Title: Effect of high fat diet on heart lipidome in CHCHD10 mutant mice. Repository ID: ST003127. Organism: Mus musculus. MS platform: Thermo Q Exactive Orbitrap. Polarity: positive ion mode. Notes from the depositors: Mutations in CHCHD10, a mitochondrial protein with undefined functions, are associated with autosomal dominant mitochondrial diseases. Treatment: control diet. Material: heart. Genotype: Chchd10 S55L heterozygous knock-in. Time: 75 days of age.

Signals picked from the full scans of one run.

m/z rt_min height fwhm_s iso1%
1031.7272 21.67 2.3e5 6 -
905.6687 21.69 1.0e6 9 48
842.6606 21.69 6.2e5 11 51
880.1713 21.69 5.3e5 8 132
916.6364 21.69 3.4e5 9 -
734.6015 21.69 3.3e5 15 -
938.6326 21.69 2.8e5 11 91
760.6198 21.71 1.5e6 11 42
1024.7640 21.71 6.5e5 9 72
835.1761 21.71 4.7e5 6 -
914.6157 21.71 4.4e5 9 56
930.7755 21.71 3.9e5 31 71
768.6280 21.71 3.9e5 11 67
905.7618 21.71 3.8e5 30 -
842.1559 21.71 3.5e5 7 -
599.5620 21.71 2.6e5 6 -
790.6695 21.71 2.4e5 15 -
869.6735 21.71 2.3e5 9 -
922.6585 21.73 2.4e6 13 57
647.5590 21.73 2.0e6 8 42
895.6391 21.73 5.9e5 13 -
598.5590 21.73 3.5e5 8 -
482.4050 21.73 2.9e5 64 -
899.6494 21.73 2.6e5 11 -
770.6485 21.73 2.2e5 24 -
685.5160 21.75 2.1e6 9 49
363.2887 21.75 4.7e5 9 -
783.6076 21.75 3.4e5 14 -
1007.6372 21.75 2.6e5 13 53
670.5760 21.77 2.6e6 8 43
740.6395 21.77 2.1e6 10 55
385.2731 21.77 1.0e6 8 30
675.5320 21.77 7.7e5 10 45
892.6750 21.77 6.5e5 8 69
745.5942 21.77 5.5e5 11 -
676.5856 21.77 4.5e5 8 44
467.3727 21.77 4.3e5 11 -
691.5052 21.77 4.0e5 10 46
766.6549 21.79 3.6e6 11 53
626.5713 21.79 1.9e6 10 44
